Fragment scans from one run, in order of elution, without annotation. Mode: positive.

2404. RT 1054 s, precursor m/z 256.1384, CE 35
123.966:100 130.088:6 154.960:9 196.015:5 210.040:12 212.017:10 238.158:15 238.932:10

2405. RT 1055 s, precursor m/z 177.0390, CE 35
94.956:4 128.942:7 141.006:100 148.991:4

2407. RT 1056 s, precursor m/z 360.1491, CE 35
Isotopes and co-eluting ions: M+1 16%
162.988:7 171.175:4 192.921:4 199.209:11 227.052:6 237.249:5 260.100:4 260.745:3 268.892:10 270.923:6 273.232:4 281.200:5 289.688:15 300.150:5 302.224:6 306.910:10 314.914:5 317.242:9 325.696:100 342.844:58 343.722:63

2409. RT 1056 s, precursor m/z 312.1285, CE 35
130.042:7 147.024:6 150.091:3 165.052:11 183.024:100 267.198:4 268.215:3 270.845:18 284.131:4 293.917:14 294.975:12

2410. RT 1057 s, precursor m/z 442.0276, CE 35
233.021:14 237.146:28 263.082:18 267.101:17 282.972:11 285.280:11 307.094:13 310.320:30 313.100:51 324.950:29 334.034:15 336.933:8 337.901:9 343.796:15 353.260:9 367.970:8 378.872:17 380.090:11 382.925:39 388.345:10 395.841:66 398.049:21 400.866:20 406.242:22 413.410:15 423.239:33 424.132:100 425.015:38

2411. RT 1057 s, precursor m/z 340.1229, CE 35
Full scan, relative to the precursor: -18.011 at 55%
156.874:7 170.933:7 174.876:58 189.013:31 287.136:13 303.855:7 304.808:16 322.067:100 322.923:14

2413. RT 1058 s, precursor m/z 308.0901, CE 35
161.938:27 178.967:100 233.075:17 290.033:11

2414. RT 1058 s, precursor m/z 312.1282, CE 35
130.023:7 146.974:5 165.108:8 183.037:100 267.004:3 270.782:20 276.963:4 284.055:5 294.217:14 295.253:8

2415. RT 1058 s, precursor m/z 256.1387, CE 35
123.891:100 130.140:5 155.111:6 210.149:11 212.199:9 228.184:4 238.094:17 239.002:11

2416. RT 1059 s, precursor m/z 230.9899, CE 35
70.030:6 108.034:3 115.034:4 127.104:10 130.015:4 140.083:5 142.005:14 143.068:37 147.015:18 157.005:5 168.110:4 168.949:10 170.909:14 175.141:6 183.972:9 184.956:40 186.220:6 187.238:8 189.995:6 195.071:8 202.060:19 203.044:22 212.100:40 213.010:100 214.129:17

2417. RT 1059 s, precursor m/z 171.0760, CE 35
72.075:7 84.882:6 88.976:100 99.139:5 108.998:9 112.105:7 125.072:19 138.898:66 143.088:14 153.030:94 154.047:21

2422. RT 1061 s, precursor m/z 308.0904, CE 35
161.929:24 178.956:100 233.017:17 290.060:6

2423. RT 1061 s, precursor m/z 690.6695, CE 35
510.059:82 556.293:37 582.244:100 648.193:30

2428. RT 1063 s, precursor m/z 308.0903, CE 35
161.956:25 178.993:100 232.978:17 290.021:9

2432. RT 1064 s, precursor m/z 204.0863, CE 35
59.888:91 82.975:3 83.983:10 84.985:15 95.970:13 96.983:7 113.990:64 125.912:45 126.968:7 138.043:27 144.057:22 145.042:57 149.967:7 155.981:28 158.085:8 162.138:8 163.017:12 167.951:100 176.095:3 180.977:8 186.034:87 187.070:31 194.983:4

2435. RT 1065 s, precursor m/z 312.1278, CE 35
130.047:7 146.945:5 164.964:7 183.044:100 270.891:19 284.262:4 293.188:3 294.191:17 295.096:9

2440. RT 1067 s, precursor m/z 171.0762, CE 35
71.966:13 89.010:89 94.888:8 98.929:17 100.862:5 109.004:9 111.004:8 113.014:5 125.062:20 130.020:12 135.003:4 138.915:100 142.055:8 142.955:29 152.974:45 154.042:34 155.863:3

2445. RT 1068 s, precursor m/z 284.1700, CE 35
86.937:7 95.008:5 104.941:19 126.951:4 135.018:10 149.112:6 151.980:16 162.967:5 178.018:3 224.163:6 231.104:26 237.982:4 239.142:9 247.306:17 248.194:35 248.976:100 256.105:3 265.264:11 266.140:33 267.078:4 270.101:34

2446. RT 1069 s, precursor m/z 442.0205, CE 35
232.912:13 249.023:33 254.216:10 273.298:11 283.084:9 290.996:63 299.722:11 303.235:14 306.884:27 308.163:14 313.226:96 314.284:10 318.212:14 326.148:19 340.269:18 344.062:8 360.895:46 361.955:19 368.006:52 378.982:13 382.122:26 393.984:38 397.101:9 400.803:20 406.243:30 423.364:28 424.261:100 425.429:22

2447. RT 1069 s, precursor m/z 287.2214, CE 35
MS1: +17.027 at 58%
111.043:7 124.157:28 124.997:67 135.175:9 155.143:6 156.959:9 158.173:7 171.221:6 177.137:19 183.207:8 185.059:5 187.134:7 190.794:7 197.988:6 199.105:8 203.094:36 205.967:16 207.095:6 222.836:8 225.156:36 227.186:14 228.275:6 241.199:41 242.215:6 246.309:8 251.116:15 269.166:100 270.167:19

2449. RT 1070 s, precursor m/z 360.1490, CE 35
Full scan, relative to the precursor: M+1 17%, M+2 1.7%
145.039:5 162.894:6 180.020:7 198.131:5 258.969:4 288.826:15 299.993:15 306.998:12 315.165:6 323.682:10 324.926:100 340.930:7 342.211:12 342.874:66

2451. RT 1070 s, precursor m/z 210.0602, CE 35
174.896:5 192.878:100

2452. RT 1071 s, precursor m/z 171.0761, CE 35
72.019:26 77.014:4 88.938:99 97.096:5 98.936:9 110.902:19 112.959:6 125.020:31 126.137:4 128.838:4 135.068:13 138.871:98 141.021:5 142.909:52 153.026:100 156.097:5

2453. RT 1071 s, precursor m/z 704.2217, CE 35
200.920:5 219.116:41 233.183:5 286.948:24 303.977:4 323.017:4 329.194:6 347.232:8 361.873:5 364.939:100 415.249:15 432.733:4 456.747:4 504.684:9 519.871:5 520.702:16 541.944:6 552.943:5 574.712:7 605.674:5 614.503:7 650.613:15 651.231:4 668.718:5

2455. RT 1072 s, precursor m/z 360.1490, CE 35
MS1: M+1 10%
127.008:5 145.013:7 162.940:6 180.171:7 198.047:10 276.812:8 288.351:4 289.110:10 295.217:4 300.089:5 306.248:4 306.945:11 324.348:39 324.992:98 342.732:100

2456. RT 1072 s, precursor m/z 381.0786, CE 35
130.087:7 201.000:61 219.088:56 225.050:3 232.942:7 234.157:4 251.048:9 275.060:13 277.086:4 290.252:6 291.054:20 316.069:4 317.325:3 319.072:36 323.158:4 336.951:9 345.053:7 353.000:4 363.015:100

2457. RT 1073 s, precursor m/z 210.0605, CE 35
174.942:6 192.907:100

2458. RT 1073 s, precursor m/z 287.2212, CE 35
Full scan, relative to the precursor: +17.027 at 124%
94.967:6 123.957:64 124.983:36 136.871:9 144.926:5 146.872:5 160.908:13 162.814:5 174.981:17 177.099:5 186.954:20 197.000:28 200.868:7 202.947:15 205.978:15 213.256:7 215.062:9 222.853:16 224.813:44 227.148:9 240.975:28 245.189:12 246.186:6 254.811:5 256.779:8 259.317:5 269.168:100 277.778:18

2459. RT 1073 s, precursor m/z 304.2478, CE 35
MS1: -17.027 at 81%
198.881:7 217.884:8 245.830:4 257.928:23 259.185:5 260.049:5 263.184:7 267.969:4 276.032:5 286.047:100 286.840:46

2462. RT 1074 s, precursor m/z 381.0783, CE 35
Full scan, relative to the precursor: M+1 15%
129.997:7 165.155:4 201.039:51 219.009:60 248.834:4 251.306:14 252.148:5 260.967:4 265.074:6 274.957:9 279.116:4 284.164:3 290.939:22 293.233:6 301.192:3 306.084:4 307.173:3 319.092:50 320.904:4 334.770:7 335.388:3 337.072:13 340.043:4 345.092:16 363.000:100 365.079:10

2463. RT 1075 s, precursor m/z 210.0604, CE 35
175.025:5 192.900:100

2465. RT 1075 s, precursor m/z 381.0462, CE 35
129.931:7 131.070:5 179.201:6 201.009:72 219.051:68 232.979:8 249.063:6 251.104:27 252.087:9 265.043:3 273.189:3 274.940:13 276.963:4 283.143:5 290.980:19 297.290:5 305.311:6 318.953:69 320.958:11 332.977:4 335.033:11 336.987:9 338.082:3 339.857:4 345.259:17 362.932:100 364.973:7

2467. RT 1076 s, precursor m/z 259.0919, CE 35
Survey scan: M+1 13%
129.929:100

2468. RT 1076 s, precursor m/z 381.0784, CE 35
129.915:7 131.017:3 143.962:4 187.116:4 200.937:41 219.065:57 233.010:4 241.148:3 247.025:4 251.000:18 252.137:7 265.009:15 275.131:7 290.924:22 316.312:4 319.068:43 321.037:16 335.089:12 336.943:4 339.288:4 344.993:11 362.969:100 366.302:8

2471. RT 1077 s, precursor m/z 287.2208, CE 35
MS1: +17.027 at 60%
124.008:27 124.979:55 155.096:12 160.939:10 174.986:17 177.034:9 191.038:7 198.913:11 203.141:31 206.057:10 207.038:11 222.950:22 224.892:31 226.017:9 227.278:11 231.203:7 240.992:40 242.064:10 242.970:14 245.015:9 251.196:15 255.176:9 259.258:16 268.325:52 269.174:100 270.199:7 277.960:9 287.218:12

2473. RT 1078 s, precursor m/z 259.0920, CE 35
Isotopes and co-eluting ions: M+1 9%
129.971:100

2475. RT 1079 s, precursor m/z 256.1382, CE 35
123.937:100 130.105:9 154.996:11 196.089:6 210.068:16 212.118:8 228.109:8 238.142:13 239.014:23

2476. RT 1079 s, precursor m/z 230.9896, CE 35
126.900:7 137.037:11 138.880:4 140.997:5 142.075:23 143.001:37 144.161:4 145.068:4 147.023:16 147.880:7 156.947:5 158.906:16 168.091:4 169.108:15 169.934:4 170.934:14 172.131:9 173.870:4 185.081:31 187.018:7 189.236:14 190.042:29 200.894:7 201.991:14 203.031:30 212.204:43 213.012:100 214.193:9

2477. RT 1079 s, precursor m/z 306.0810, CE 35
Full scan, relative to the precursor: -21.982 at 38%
130.009:100 144.008:4 177.012:9 260.148:5 288.017:20 289.180:4

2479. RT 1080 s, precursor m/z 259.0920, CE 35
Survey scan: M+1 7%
129.904:100

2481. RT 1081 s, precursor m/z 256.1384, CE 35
124.043:100 130.047:8 154.959:6 196.076:4 210.081:7 212.133:8 220.765:4 228.033:5 238.181:21 239.136:14

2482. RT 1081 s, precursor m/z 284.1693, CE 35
92.940:4 95.024:19 104.994:37 109.074:14 121.061:4 126.904:8 149.142:6 152.009:17 164.941:4 169.068:4 183.079:3 191.111:4 194.160:4 222.972:3 224.146:9 230.764:26 238.046:11 239.171:10 242.122:7 242.993:4 247.293:25 248.245:42 248.920:100 266.170:46 267.151:13 270.060:67

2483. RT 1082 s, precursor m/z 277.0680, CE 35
129.972:6 147.949:46 221.103:5 230.931:13 235.150:100 248.853:3 258.975:37

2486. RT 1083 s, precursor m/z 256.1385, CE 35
113.964:4 123.964:100 130.091:8 155.079:8 210.042:11 212.222:9 220.831:4 228.110:8 238.209:16 239.097:15

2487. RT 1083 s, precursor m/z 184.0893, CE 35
68.998:3 86.049:40 113.883:4 123.931:7 125.025:5 126.150:3 129.857:6 138.072:18 140.119:11 141.907:23 143.040:15 147.987:38 153.157:3 156.036:13 165.965:100 167.122:60

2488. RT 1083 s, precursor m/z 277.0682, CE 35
130.030:4 147.970:35 160.990:4 212.984:4 215.068:4 230.943:15 235.231:100 241.162:3 249.018:6 259.030:20 260.138:4

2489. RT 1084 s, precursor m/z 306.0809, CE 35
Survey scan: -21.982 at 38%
130.015:100 144.106:4 177.072:7 259.932:6 287.124:4 288.116:13

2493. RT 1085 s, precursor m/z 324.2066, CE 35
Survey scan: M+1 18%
212.152:3 268.165:100

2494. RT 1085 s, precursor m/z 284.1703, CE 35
86.997:3 95.016:11 96.952:7 105.002:25 109.039:9 123.084:4 126.998:9 134.135:4 135.139:4 151.939:15 163.202:6 165.097:5 167.055:4 171.813:4 178.125:6 224.039:6 230.890:33 238.062:12 239.157:9 240.192:3 242.174:4 248.138:25 248.932:100 256.224:7 265.265:18 266.149:40 267.062:9 270.074:36

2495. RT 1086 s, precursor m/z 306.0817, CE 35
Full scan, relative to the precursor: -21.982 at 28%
130.035:100 144.058:3 176.992:7 244.008:3 260.039:4 288.123:21

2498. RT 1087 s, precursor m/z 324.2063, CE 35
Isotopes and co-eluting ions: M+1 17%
212.027:3 268.180:100

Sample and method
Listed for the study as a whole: Petroselinum crispum, blank sample
Mass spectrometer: LTQ-FT (Thermo Fisher Scientific)
Sample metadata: tissue: shoot; treatment: greenhouse grown; organism: Petroselinum crispum
Project: LC-MS analysis of parsley
